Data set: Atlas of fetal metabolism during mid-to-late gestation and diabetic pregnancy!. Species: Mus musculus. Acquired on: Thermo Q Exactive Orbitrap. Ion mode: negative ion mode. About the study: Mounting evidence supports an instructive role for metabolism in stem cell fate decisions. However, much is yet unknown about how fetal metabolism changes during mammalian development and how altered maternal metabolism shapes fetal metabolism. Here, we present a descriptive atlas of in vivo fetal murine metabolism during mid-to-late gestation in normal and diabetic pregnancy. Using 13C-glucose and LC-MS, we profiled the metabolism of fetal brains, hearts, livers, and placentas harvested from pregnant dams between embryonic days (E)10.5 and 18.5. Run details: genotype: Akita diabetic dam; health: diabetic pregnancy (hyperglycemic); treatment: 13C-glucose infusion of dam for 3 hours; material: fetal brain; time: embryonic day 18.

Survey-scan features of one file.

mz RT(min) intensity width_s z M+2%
235.1795 23.02 1.0e5 24 1 -
205.1577 23.02 4.8e4 20 - -
247.1797 23.02 3.1e4 17 - -
184.9854 23.02 2.6e4 44 - -
208.9326 23.02 2.5e4 45 - -
105.9340 23.02 2.5e4 30 - -
160.0746 23.02 2.4e4 20 - -
133.0637 23.02 2.4e4 20 - -
167.1168 23.02 2.2e4 30 - -
167.0515 23.02 1.6e4 40 - -
336.3247 23.02 1.6e4 27 - -
329.2855 23.02 1.5e4 20 - -
308.0553 23.02 1.3e4 77 - -
313.9286 23.02 9.8e3 24 - -
182.9893 23.08 6.6e4 41 - -
114.9343 23.08 5.3e4 125 - -
235.9515 23.08 4.6e4 38 - -
248.9712 23.08 3.8e4 17 - -
233.1890 23.08 3.5e4 14 - -
343.0608 23.08 3.3e4 70 - -
123.9000 23.08 2.7e4 45 - -
158.9095 23.08 2.5e4 24 - -
160.9094 23.08 2.0e4 27 - -
175.0227 23.08 1.3e4 99 - -
360.8854 23.08 1.1e4 117 - -
182.9540 23.13 6.5e4 141 - -
163.1105 23.13 2.8e4 14 - -
182.9948 23.13 1.9e4 35 - -
224.9284 23.13 1.6e4 146 - -
193.0242 23.13 1.1e4 42 - -
484.8756 23.13 9.9e3 71 - -
219.1373 23.13 9.7e3 82 - -
184.9504 23.19 2.3e4 125 - -
184.9522 23.19 1.9e4 75 - -
192.0208 23.19 1.6e4 52 - -
120.0434 23.25 2.2e4 32 - -
426.0189 23.25 1.0e4 50 - -
185.0547 23.25 9.4e3 243 - -
167.0515 23.31 1.4e4 21 - -
398.8697 23.31 1.2e4 207 - -
411.0867 23.37 4.4e4 60 - -
186.9314 23.37 2.5e4 122 - -
358.8778 23.37 2.0e4 193 - -
133.0122 23.37 1.0e4 146 - -
99.0064 23.37 9.6e3 32 - -
182.9778 23.43 3.7e4 29 - -
182.9433 23.43 3.6e4 33 - -
166.0772 23.43 1.5e4 54 - -
126.9029 23.43 1.2e4 117 - -
184.9413 23.43 1.2e4 22 - -
184.9757 23.43 1.1e4 18 - -
139.0049 23.49 3.8e4 234 - -
116.9324 23.49 2.1e4 157 - -
94.9685 23.49 2.0e4 91 - -
306.0742 23.49 1.7e4 122 - -
335.8996 23.49 1.3e4 154 - -
182.9730 23.61 3.1e4 407 - -
94.9818 23.61 1.1e4 65 - -
184.9359 23.67 6.7e4 118 - -
200.9098 23.67 1.6e4 107 - -
137.0254 23.67 1.3e4 210 - -
153.0900 23.73 9.9e3 146 - -
396.0226 23.79 4.3e4 140 1 48
109.9399 23.79 1.5e4 122 - -
336.8960 23.85 4.9e4 161 1 -
275.9331 23.85 2.2e4 193 - -
259.9188 23.85 1.7e4 183 - -
282.2781 23.85 1.0e4 228 - -
182.9374 23.91 5.1e4 18 - -
139.9360 23.91 4.5e4 122 - -
182.9289 23.91 3.0e4 40 - -
124.0053 23.91 3.0e4 118 - -
136.9403 23.91 1.2e4 133 - -
379.9061 23.97 1.2e4 155 - -
248.5797 23.97 1.2e4 137 - -
77.0126 23.97 9.8e3 86 - -
301.9294 24.03 1.1e4 129 - -
182.9345 24.09 8.7e4 25 - -
182.9867 24.09 8.4e4 29 - -
94.9684 24.09 1.9e4 25 - -
380.9026 24.15 2.5e4 133 - -
260.9161 24.15 1.2e4 147 - -
257.9228 24.21 2.5e4 186 - -
182.9973 24.21 1.9e4 102 - -
141.9356 24.21 1.3e4 119 - -
279.2308 24.21 9.5e3 175 - -
182.9535 24.27 6.6e4 72 - -
184.9504 24.27 2.4e4 100 - -
100.0206 24.27 1.0e4 357 - -
402.8843 24.27 9.6e3 119 - -
182.9895 24.39 7.4e4 18 - -
182.9372 24.39 5.7e4 14 - -
440.8688 24.39 1.7e4 134 - -
241.9629 24.39 1.7e4 133 - -
374.0410 24.39 1.6e4 140 - -
278.9264 24.39 1.0e4 169 - -
184.9852 24.45 3.0e4 69 - -
302.9257 24.45 1.7e4 133 - -
182.9416 24.45 1.6e4 50 - -
258.1115 24.45 1.1e4 150 - -
182.9791 24.57 2.7e4 21 - -
182.8961 24.57 1.7e4 47 - -
182.9343 24.69 8.5e4 47 - -
242.9592 24.69 2.6e4 168 - -
94.9911 24.75 3.9e4 79 - -
166.0374 24.75 1.1e4 89 - -
183.0021 24.75 9.6e3 104 - -
200.9491 24.87 9.5e3 220 - -
163.9854 24.93 1.9e4 165 - -
181.0848 24.93 9.6e3 108 - -
184.9360 24.99 4.3e4 50 - -
186.0748 24.99 1.0e4 165 - -
164.9818 25.11 3.5e4 182 - -
184.9875 25.11 2.9e4 134 - -
187.1317 25.17 1.2e4 248 - -
125.0224 25.17 1.1e4 54 - -
182.9538 25.23 6.9e4 210 - -
167.0516 25.23 2.1e4 123 - -
449.1992 25.23 9.8e3 234 - -
312.1430 25.29 1.0e4 106 - -
221.9340 25.35 1.0e4 79 - -
106.0391 25.41 3.4e4 15 - -
83.0232 25.41 1.8e4 47 - -
166.0640 25.47 2.0e4 399 - -
184.9676 25.59 1.8e4 32 - -
182.9782 25.65 3.1e4 64 - -
167.0514 25.65 2.0e4 14 - -
99.0065 25.70 1.0e4 110 - -
166.0766 25.76 2.6e4 53 - -
184.9503 25.83 2.4e4 46 - -
182.9950 25.83 2.1e4 181 - -
167.0516 25.83 1.9e4 28 - -
184.9309 25.88 3.0e4 63 - -
182.8954 25.88 1.8e4 53 - -
184.9357 25.95 2.7e4 18 - -
166.0639 25.95 1.8e4 25 - -
309.1690 25.95 9.5e3 147 - -
182.9552 26.00 6.5e4 92 - -
183.0273 26.00 2.7e4 39 - -
182.9378 26.06 6.7e4 21 - -
94.9911 26.12 2.8e4 70 - -
184.9850 26.18 2.7e4 39 - -
182.9456 26.18 2.6e4 67 - -
182.9802 26.18 2.2e4 32 - -
79.9551 26.35 2.9e4 262 - -
167.0514 26.35 2.3e4 14 - -
182.9266 26.53 1.3e4 87 - -
182.9878 26.59 8.0e4 21 - -
167.0516 26.76 2.2e4 31 - -
166.0639 26.76 2.0e4 63 - -
248.5797 26.82 9.5e3 63 - -
99.0065 27.17 1.0e4 38 - -
79.9551 27.28 3.0e4 24 - -
184.9299 27.34 2.6e4 21 - -
182.9809 27.46 2.4e4 35 - -
167.0515 27.46 2.4e4 49 - -
182.9370 27.52 8.3e4 28 - -
166.0449 27.52 2.2e4 294 - -
94.9911 27.57 1.7e4 38 - -
106.0391 27.86 1.1e5 17 - -
